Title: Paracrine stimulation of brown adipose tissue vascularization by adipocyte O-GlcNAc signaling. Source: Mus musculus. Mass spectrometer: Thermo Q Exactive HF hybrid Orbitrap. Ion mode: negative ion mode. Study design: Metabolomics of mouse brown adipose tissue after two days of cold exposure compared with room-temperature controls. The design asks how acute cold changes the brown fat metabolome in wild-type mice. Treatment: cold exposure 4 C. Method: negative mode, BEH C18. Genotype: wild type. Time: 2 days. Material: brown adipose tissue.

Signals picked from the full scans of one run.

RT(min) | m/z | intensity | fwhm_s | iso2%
9.14 | 312.6914 | 1.7e4 | 4 | -
9.14 | 94.7906 | 1.5e4 | 4 | -
9.15 | 645.3274 | 3.5e5 | 4 | 6
9.15 | 77.7935 | 2.8e5 | 4 | -
9.15 | 369.1272 | 2.3e5 | 4 | 33
9.15 | 623.3457 | 1.4e5 | 3 | -
9.15 | 183.0102 | 1.4e5 | 4 | -
9.15 | 515.1301 | 1.3e5 | 5 | -
9.15 | 77.7942 | 8.5e4 | 4 | -
9.15 | 713.3157 | 7.4e4 | 4 | -
9.15 | 310.7969 | 5.9e4 | 5 | -
9.15 | 78.0443 | 5.6e4 | 4 | -
9.15 | 437.1145 | 5.0e4 | 6 | 33
9.15 | 311.5431 | 3.8e4 | 6 | -
9.15 | 183.0126 | 3.5e4 | 4 | -
9.15 | 145.0507 | 3.4e4 | 183 | -
9.15 | 395.1298 | 3.3e4 | 4 | -
9.15 | 781.3044 | 2.9e4 | 4 | -
9.15 | 487.1353 | 2.9e4 | 6 | -
9.15 | 464.1332 | 2.6e4 | 6 | -
9.15 | 425.1490 | 2.0e4 | 4 | -
9.15 | 380.1724 | 1.9e4 | 3 | -
9.15 | 531.1038 | 1.9e4 | 4 | -
9.15 | 463.1170 | 1.9e4 | 5 | -
9.15 | 309.6567 | 1.8e4 | 4 | -
9.15 | 979.4863 | 1.7e4 | 3 | -
9.15 | 78.0450 | 1.6e4 | 3 | -
9.15 | 703.2870 | 1.6e4 | 3 | -
9.15 | 160.8421 | 1.6e4 | 3 | -
9.15 | 849.2924 | 1.6e4 | 3 | -
9.15 | 197.0259 | 1.4e4 | 3 | -
9.16 | 285.2434 | 8.2e4 | 2 | -
9.16 | 257.2120 | 7.2e4 | 4 | -
9.16 | 345.2433 | 7.0e4 | 4 | -
9.16 | 505.1015 | 3.2e4 | 5 | -
9.16 | 340.2489 | 2.8e4 | 4 | -
9.16 | 397.2957 | 2.2e4 | 4 | -
9.16 | 431.1178 | 2.0e4 | 4 | -
9.16 | 324.1716 | 1.8e4 | 17 | -
9.17 | 384.2212 | 6.5e4 | 5 | -
9.17 | 365.2696 | 4.3e4 | 6 | -
9.17 | 330.2205 | 4.0e4 | 2 | -
9.17 | 555.1238 | 2.0e4 | 6 | -
9.17 | 332.2174 | 1.9e4 | 4 | -
9.17 | 569.2738 | 1.6e4 | 3 | -
9.17 | 532.1200 | 1.4e4 | 5 | -
9.18 | 381.1130 | 1.4e5 | 4 | -
9.18 | 361.1328 | 2.7e4 | 3 | -
9.18 | 389.2307 | 2.7e4 | 2 | -
9.18 | 237.1859 | 2.6e4 | 2 | -
9.18 | 284.2230 | 2.6e4 | 3 | -
9.18 | 363.2385 | 2.2e4 | 2 | -
9.18 | 408.2212 | 2.1e4 | 3 | -
9.19 | 327.1706 | 7.0e4 | 3 | -
9.19 | 305.1888 | 4.9e4 | 3 | -
9.19 | 341.2140 | 3.6e4 | 3 | -
9.19 | 547.4159 | 3.3e4 | 4 | -
9.19 | 603.3700 | 3.3e4 | 5 | -
9.19 | 381.2256 | 2.2e4 | 4 | -
9.20 | 354.1897 | 3.4e5 | 3 | -
9.20 | 353.2002 | 2.7e5 | 3 | 20
9.20 | 593.2732 | 2.1e5 | 3 | 6
9.20 | 405.1869 | 1.1e5 | 3 | -
9.20 | 685.2631 | 8.3e4 | 3 | -
9.20 | 473.1739 | 4.2e4 | 4 | -
9.20 | 753.2517 | 3.5e4 | 3 | -
9.20 | 273.1858 | 2.0e4 | 3 | -
9.20 | 329.1676 | 2.0e4 | 4 | -
9.20 | 307.1859 | 1.6e4 | 5 | -
9.20 | 601.4865 | 1.4e4 | 3 | -
9.21 | 455.2412 | 3.5e4 | 3 | -
9.21 | 542.2514 | 2.8e4 | 3 | -
9.21 | 277.1225 | 2.7e4 | 10 | -
9.22 | 493.2500 | 2.6e4 | 3 | -
9.22 | 457.2737 | 2.0e4 | 4 | -
9.22 | 503.2789 | 1.6e4 | 5 | -
9.23 | 286.1844 | 4.5e4 | 3 | -
9.23 | 481.2568 | 4.5e4 | 3 | -
9.23 | 529.2563 | 3.4e4 | 3 | -
9.23 | 496.3038 | 2.8e4 | 3 | -
9.23 | 518.2518 | 1.8e4 | 5 | -
9.24 | 402.2318 | 1.7e5 | 3 | -
9.24 | 115.9207 | 1.1e5 | 198 | -
9.24 | 205.1961 | 7.3e4 | 3 | -
9.24 | 174.0020 | 4.6e4 | 10 | -
9.24 | 328.9454 | 2.3e4 | 8 | -
9.24 | 472.2465 | 2.1e4 | 3 | -
9.26 | 360.2213 | 2.6e5 | 3 | -
9.26 | 257.2120 | 2.0e5 | 3 | -
9.26 | 129.9758 | 1.2e5 | 10 | -
9.26 | 505.2565 | 1.1e5 | 3 | -
9.26 | 288.9527 | 6.0e4 | 10 | -
9.26 | 317.1732 | 5.6e4 | 3 | -
9.26 | 356.9403 | 3.6e4 | 10 | -
9.26 | 104.9539 | 3.2e4 | 10 | -
9.26 | 334.1634 | 3.1e4 | 3 | -
9.26 | 339.2152 | 2.6e4 | 3 | -
9.26 | 384.9352 | 2.3e4 | 8 | -
9.26 | 306.9191 | 2.0e4 | 10 | -
9.26 | 393.2678 | 1.9e4 | 4 | -
9.26 | 170.9443 | 1.6e4 | 8 | -
9.27 | 397.2264 | 2.1e5 | 3 | -
9.27 | 220.9654 | 5.7e4 | 9 | -
9.27 | 536.2982 | 4.0e4 | 3 | -
9.27 | 593.1604 | 4.0e4 | 3 | -
9.27 | 484.3274 | 2.5e4 | 5 | -
9.27 | 261.1857 | 2.1e4 | 4 | -
9.27 | 278.9239 | 2.0e4 | 9 | -
9.27 | 116.9209 | 1.5e4 | 105 | -
9.28 | 305.2121 | 3.9e4 | 3 | -
9.28 | 489.2134 | 3.4e4 | 3 | -
9.28 | 220.1467 | 3.3e4 | 3 | -
9.28 | 506.2032 | 2.3e4 | 3 | -
9.28 | 277.1658 | 1.8e4 | 3 | -
9.29 | 569.2735 | 1.2e5 | 3 | -
9.29 | 325.1752 | 3.0e4 | 3 | -
9.29 | 742.2990 | 2.3e4 | 4 | -
9.29 | 374.2370 | 1.6e4 | 3 | -
9.29 | 328.1952 | 1.6e4 | 3 | -
9.30 | 410.1617 | 9.3e4 | 5 | -
9.30 | 321.2434 | 9.1e4 | 3 | -
9.30 | 323.2591 | 5.5e4 | 4 | -
9.30 | 718.2994 | 3.8e4 | 3 | -
9.30 | 448.2468 | 3.6e4 | 3 | -
9.30 | 339.2539 | 3.6e4 | 3 | -
9.30 | 424.9275 | 1.9e4 | 8 | -
9.31 | 441.2525 | 1.2e5 | 3 | -
9.31 | 512.2985 | 5.4e4 | 3 | -
9.31 | 331.1948 | 3.9e4 | 3 | -
9.31 | 384.2213 | 3.3e4 | 3 | -
9.31 | 343.2277 | 3.3e4 | 4 | -
9.32 | 317.1734 | 8.5e4 | 3 | -
9.32 | 385.1607 | 2.6e4 | 7 | -
9.33 | 481.2567 | 2.9e5 | 3 | -
9.33 | 365.2696 | 4.9e4 | 4 | -
9.33 | 485.2785 | 4.6e4 | 2 | -
9.33 | 354.2106 | 2.3e4 | 3 | -
9.34 | 687.2786 | 1.5e5 | 3 | -
9.34 | 311.2589 | 1.4e5 | 3 | -
9.34 | 154.8244 | 4.3e4 | 2 | -
9.34 | 333.2199 | 2.3e4 | 6 | -
9.34 | 241.0118 | 1.4e4 | 2 | -
9.35 | 599.4484 | 2.8e5 | 2 | -
9.35 | 431.2025 | 2.7e5 | 2 | -
9.35 | 613.4463 | 2.2e5 | 2 | -
9.35 | 294.8843 | 1.9e5 | 2 | -
9.35 | 73.8089 | 1.8e5 | 2 | -
9.35 | 353.1863 | 1.5e5 | 2 | 34
9.35 | 74.0591 | 1.2e5 | 3 | -
9.35 | 562.3154 | 1.2e5 | 4 | -
9.35 | 586.3152 | 1.1e5 | 3 | -
9.35 | 407.2913 | 1.0e5 | 2 | -
9.35 | 499.1896 | 8.3e4 | 2 | -
9.35 | 337.1841 | 8.0e4 | 11 | -
9.35 | 663.2770 | 7.1e4 | 2 | -
9.35 | 358.2233 | 5.3e4 | 2 | -
9.35 | 367.2298 | 4.9e4 | 3 | -
9.35 | 421.1737 | 3.7e4 | 2 | -
9.35 | 357.1894 | 3.6e4 | 2 | -
9.35 | 74.0598 | 3.4e4 | 3 | -
9.35 | 627.5036 | 3.2e4 | 2 | -
9.35 | 293.8312 | 3.1e4 | 2 | -
9.35 | 395.1531 | 2.6e4 | 2 | -
9.35 | 389.2543 | 2.1e4 | 6 | -
9.35 | 731.2654 | 1.9e4 | 2 | -
9.35 | 407.2415 | 1.9e4 | 2 | -
9.35 | 899.5846 | 1.4e4 | 15 | -
9.36 | 568.2683 | 1.9e5 | 2 | -
9.36 | 544.2671 | 1.6e5 | 3 | -
9.36 | 788.2827 | 6.7e4 | 2 | -
9.36 | 183.0095 | 5.7e4 | 2 | -
9.36 | 382.6448 | 5.7e4 | 4 | -
9.36 | 379.1891 | 3.5e4 | 2 | -
9.36 | 137.0357 | 2.3e4 | 308 | -
9.36 | 105.0193 | 1.6e4 | 20 | -
9.37 | 766.3008 | 3.3e5 | 3 | 10
9.37 | 301.1659 | 1.4e5 | 2 | -
9.37 | 621.4206 | 1.3e5 | 2 | -
9.37 | 643.4024 | 1.0e5 | 3 | -
9.37 | 337.1424 | 5.1e4 | 2 | -
9.37 | 348.1703 | 4.9e4 | 2 | -
9.37 | 542.2496 | 4.5e4 | 3 | -
9.37 | 475.2658 | 3.9e4 | 3 | -
9.37 | 566.2503 | 3.3e4 | 3 | -
9.37 | 370.6452 | 3.2e4 | 3 | -
9.37 | 77.4176 | 2.8e4 | 2 | -
9.37 | 697.3488 | 2.4e4 | 4 | -
9.37 | 118.9926 | 1.6e4 | 17 | -
9.37 | 269.1309 | 1.4e4 | 6 | -
9.38 | 81.2974 | 3.4e5 | 4 | -
9.38 | 673.3606 | 2.2e5 | 3 | -
9.38 | 183.0101 | 1.7e5 | 3 | -
9.38 | 742.2990 | 1.7e5 | 3 | -
9.38 | 651.3767 | 1.2e5 | 3 | -
9.38 | 81.2982 | 9.5e4 | 4 | -
9.38 | 81.5483 | 7.0e4 | 4 | -
9.38 | 555.2731 | 6.7e4 | 2 | -
9.38 | 324.7870 | 6.4e4 | 3 | -
9.38 | 325.5844 | 6.0e4 | 4 | -
9.38 | 326.8106 | 3.9e4 | 3 | -
9.38 | 409.1455 | 3.5e4 | 3 | -
9.38 | 666.0595 | 2.9e4 | 5 | -
9.38 | 201.1132 | 2.7e4 | 44 | -
9.38 | 183.0125 | 2.4e4 | 2 | -
9.38 | 519.1174 | 1.8e4 | 2 | -
9.38 | 81.5491 | 1.8e4 | 3 | -
9.38 | 764.2827 | 1.8e4 | 2 | -
9.38 | 197.0258 | 1.8e4 | 4 | -
9.38 | 478.1488 | 1.7e4 | 3 | -
9.38 | 445.1336 | 1.6e4 | 2 | -
9.38 | 81.7964 | 1.5e4 | 3 | -
9.39 | 410.1617 | 2.8e5 | 4 | -
9.39 | 461.1588 | 2.7e5 | 4 | -
9.39 | 383.1426 | 1.2e5 | 4 | 37
9.39 | 529.1458 | 7.9e4 | 4 | -
9.39 | 531.2721 | 5.8e4 | 2 | -
9.39 | 325.5798 | 4.8e4 | 2 | -
9.39 | 309.2435 | 4.6e4 | 4 | -
9.39 | 358.6447 | 4.0e4 | 3 | -
9.39 | 741.3473 | 3.5e4 | 2 | -
9.39 | 361.1663 | 2.9e4 | 3 | -
9.39 | 597.1339 | 2.5e4 | 3 | -
9.39 | 404.2473 | 1.8e4 | 3 | -
9.39 | 134.8948 | 1.7e4 | 22 | -
9.39 | 809.3347 | 1.6e4 | 2 | -
9.39 | 649.3483 | 1.5e4 | 4 | -
9.40 | 432.2212 | 2.9e5 | 3 | -
9.40 | 718.2995 | 2.0e5 | 3 | 6
9.40 | 451.1301 | 3.4e4 | 4 | -
9.40 | 740.2816 | 3.2e4 | 2 | -
9.40 | 377.1979 | 2.4e4 | 4 | -
9.40 | 171.0664 | 1.9e4 | 136 | -
9.40 | 157.0123 | 1.4e4 | 3 | -
9.41 | 378.2319 | 3.5e5 | 2 | -
9.41 | 367.2455 | 3.8e4 | 4 | -
9.41 | 422.2911 | 3.1e4 | 2 | -
9.41 | 341.2697 | 2.5e4 | 2 | -
9.41 | 101.9338 | 2.4e4 | 50 | -
9.41 | 237.1858 | 2.3e4 | 3 | -
9.42 | 643.2900 | 2.6e5 | 2 | -
9.42 | 283.2277 | 2.2e5 | 4 | -
9.42 | 366.2651 | 5.6e4 | 2 | -
9.42 | 823.2528 | 3.2e4 | 4 | -
9.42 | 354.2104 | 2.8e4 | 3 | -
9.42 | 144.9235 | 1.9e4 | 80 | -
9.42 | 580.2871 | 1.9e4 | 2 | -
9.42 | 826.5625 | 1.4e4 | 21 | -
9.43 | 154.8244 | 3.0e5 | 3 | -
9.43 | 410.2370 | 1.6e5 | 2 | -
9.43 | 755.2675 | 1.0e5 | 2 | -
9.43 | 155.0753 | 9.1e4 | 3 | -
9.43 | 154.8265 | 7.8e4 | 3 | -
9.43 | 945.4853 | 6.5e4 | 2 | -
9.43 | 96.5609 | 6.1e4 | 2 | -
9.43 | 620.3394 | 3.4e4 | 2 | -
9.43 | 677.2507 | 3.1e4 | 3 | -
9.43 | 393.1950 | 3.0e4 | 2 | -
9.43 | 341.1789 | 2.9e4 | 4 | -
9.43 | 703.2518 | 1.4e4 | 2 | -
9.44 | 538.3145 | 1.4e5 | 4 | -
9.44 | 241.0117 | 5.8e4 | 3 | -
9.44 | 590.2512 | 4.5e4 | 3 | -
9.44 | 654.3048 | 3.3e4 | 4 | -
9.44 | 615.0528 | 3.0e4 | 2 | -
9.44 | 315.0485 | 3.0e4 | 3 | -
9.44 | 681.2998 | 2.6e4 | 2 | -
9.44 | 416.3380 | 2.3e4 | 2 | -
9.44 | 302.9872 | 1.9e4 | 6 | -
9.46 | 652.3265 | 2.2e5 | 3 | -
9.46 | 663.2776 | 1.9e5 | 3 | -
9.46 | 148.8244 | 1.6e5 | 3 | -
9.46 | 424.2468 | 7.4e4 | 3 | -
9.46 | 483.2514 | 5.6e4 | 3 | -
9.46 | 731.2659 | 5.2e4 | 3 | -
9.46 | 148.8263 | 4.0e4 | 3 | -
9.46 | 187.1340 | 2.1e4 | 18 | -
9.46 | 213.1860 | 2.0e4 | 3 | -
9.46 | 191.0197 | 1.7e4 | 2 | -
9.47 | 628.3273 | 1.7e5 | 3 | -
9.47 | 582.2842 | 1.2e5 | 3 | -
9.47 | 630.3038 | 3.8e4 | 4 | -
9.47 | 124.5676 | 3.2e4 | 3 | -
9.47 | 315.2541 | 2.3e4 | 5 | -
9.47 | 117.0558 | 1.6e4 | 57 | -
9.48 | 542.2493 | 2.2e5 | 3 | -
9.48 | 100.9336 | 1.9e5 | 112 | -
9.48 | 566.2506 | 1.8e5 | 3 | -
9.48 | 152.9959 | 1.0e5 | 4 | -
9.48 | 558.2842 | 9.4e4 | 3 | -
9.48 | 459.2516 | 6.2e4 | 4 | -
9.48 | 360.2213 | 5.9e4 | 3 | -
9.48 | 634.2385 | 5.1e4 | 3 | -
9.48 | 384.2756 | 2.8e4 | 5 | -
9.48 | 159.0664 | 1.7e4 | 57 | -
9.48 | 529.1456 | 1.5e4 | 6 | -
9.49 | 604.3254 | 1.4e5 | 3 | -
9.49 | 552.2719 | 1.2e5 | 3 | -
9.49 | 311.2591 | 8.7e4 | 3 | -
9.49 | 610.2387 | 6.7e4 | 4 | -
9.49 | 402.2142 | 5.2e4 | 3 | -
9.49 | 264.1603 | 2.7e4 | 10 | -
9.49 | 433.2361 | 2.6e4 | 3 | -
9.49 | 678.2277 | 2.0e4 | 3 | -
9.49 | 609.3062 | 1.7e4 | 3 | -
9.49 | 698.2926 | 1.4e4 | 3 | -
9.50 | 575.2606 | 2.1e5 | 3 | -
9.50 | 126.8202 | 1.3e5 | 3 | -
9.50 | 643.2486 | 8.7e4 | 3 | -
9.50 | 336.2544 | 6.9e4 | 3 | -
9.50 | 299.2015 | 4.3e4 | 3 | -
9.50 | 126.8217 | 3.3e4 | 3 | -
9.50 | 300.2001 | 2.8e4 | 3 | -
9.50 | 374.2370 | 2.4e4 | 3 | -
9.50 | 711.2378 | 2.1e4 | 3 | -
9.50 | 398.2911 | 2.0e4 | 3 | -
9.51 | 287.2014 | 1.4e5 | 3 | -
9.51 | 528.2724 | 5.2e4 | 3 | -
9.51 | 380.2805 | 4.7e4 | 3 | -
9.51 | 343.1890 | 4.0e4 | 3 | -
9.52 | 345.2434 | 3.0e5 | 3 | -
9.52 | 621.3059 | 2.7e5 | 3 | -
9.52 | 146.9661 | 7.0e4 | 6 | -
9.52 | 566.2892 | 4.7e4 | 3 | -
9.52 | 634.3160 | 3.6e4 | 3 | -
9.52 | 263.2014 | 2.8e4 | 5 | -
9.52 | 174.0021 | 1.7e4 | 5 | -
9.53 | 356.2053 | 2.5e5 | 3 | -
9.53 | 404.2474 | 1.7e5 | 3 | -
9.53 | 543.4619 | 1.5e5 | 3 | -
9.53 | 415.2699 | 9.8e4 | 3 | -
9.53 | 407.2026 | 9.3e4 | 3 | -
9.53 | 504.2724 | 7.9e4 | 3 | -
9.53 | 329.1864 | 7.5e4 | 3 | -
9.53 | 383.2914 | 6.4e4 | 3 | -
9.53 | 239.0596 | 6.2e4 | 3 | -
9.53 | 307.2044 | 5.1e4 | 3 | -
9.53 | 475.1897 | 3.8e4 | 3 | -
9.53 | 481.2356 | 3.8e4 | 3 | -
9.53 | 325.2748 | 3.8e4 | 8 | -
9.53 | 603.5021 | 3.5e4 | 3 | -
9.53 | 223.0282 | 2.6e4 | 3 | -
9.53 | 405.2415 | 2.4e4 | 3 | -
9.53 | 220.9655 | 2.2e4 | 5 | -
9.53 | 288.9527 | 2.2e4 | 5 | -
9.53 | 899.5841 | 1.5e4 | 9 | -
9.53 | 238.9316 | 1.5e4 | 4 | -
9.53 | 165.0408 | 1.5e4 | 3 | -
9.54 | 345.2104 | 1.8e5 | 3 | -
9.54 | 395.2438 | 2.9e4 | 3 | -
9.54 | 157.0119 | 2.8e4 | 6 | -
9.54 | 104.9539 | 1.9e4 | 5 | -
9.54 | 119.9471 | 1.8e4 | 5 | -
9.55 | 645.3054 | 2.6e5 | 3 | -
9.55 | 387.1764 | 1.0e5 | 3 | -
9.55 | 435.2515 | 9.9e4 | 3 | -
9.55 | 606.3020 | 9.5e4 | 3 | -
9.55 | 248.9603 | 8.4e4 | 6 | -
9.55 | 129.9758 | 7.4e4 | 5 | -
9.55 | 313.2495 | 6.6e4 | 3 | -
9.55 | 313.2746 | 6.6e4 | 3 | -
9.55 | 102.9568 | 5.9e4 | 6 | -
9.55 | 316.9479 | 4.1e4 | 5 | -
9.55 | 336.1792 | 4.1e4 | 3 | -
9.55 | 379.1560 | 3.7e4 | 6 | -
9.55 | 674.2920 | 3.7e4 | 3 | -
9.55 | 455.1635 | 3.6e4 | 3 | -
9.55 | 351.1266 | 3.4e4 | 3 | -
9.55 | 495.2731 | 2.3e4 | 3 | -
9.55 | 236.1054 | 2.3e4 | 7 | -
9.55 | 97.0118 | 2.1e4 | 3 | -
9.55 | 496.2669 | 2.1e4 | 3 | -
9.55 | 113.9890 | 1.9e4 | 7 | -
9.55 | 622.3360 | 1.8e4 | 5 | -
9.56 | 321.2435 | 3.1e5 | 3 | -
9.56 | 180.9731 | 6.6e4 | 5 | -
9.56 | 297.2069 | 6.2e4 | 3 | -
9.56 | 380.2265 | 5.1e4 | 3 | -
9.56 | 518.2880 | 4.5e4 | 3 | -
9.56 | 586.3152 | 3.3e4 | 3 | -
9.56 | 898.5809 | 3.0e4 | 12 | -
9.56 | 478.2933 | 2.3e4 | 3 | -
9.56 | 133.9918 | 2.1e4 | 19 | -
9.56 | 204.1240 | 1.8e4 | 15 | -
9.56 | 896.5662 | 1.7e4 | 10 | -
9.56 | 626.3110 | 1.5e4 | 5 | -
9.56 | 160.0980 | 1.4e4 | 8 | -
9.57 | 518.2493 | 1.2e5 | 3 | -
9.57 | 350.2699 | 1.2e5 | 3 | -
9.57 | 433.2358 | 8.1e4 | 3 | -
9.57 | 680.3204 | 5.3e4 | 2 | -
9.57 | 505.2947 | 4.6e4 | 3 | -
9.57 | 277.1225 | 3.1e4 | 8 | -
9.57 | 250.9322 | 3.0e4 | 3 | -
9.57 | 206.9701 | 2.0e4 | 17 | -
9.57 | 486.2621 | 1.5e4 | 3 | -
9.58 | 407.1873 | 3.2e5 | 3 | -
9.58 | 367.2490 | 1.5e5 | 2 | 31
9.58 | 323.2591 | 1.4e5 | 3 | -
9.58 | 475.1747 | 5.7e4 | 3 | -
9.58 | 424.1775 | 4.9e4 | 3 | -
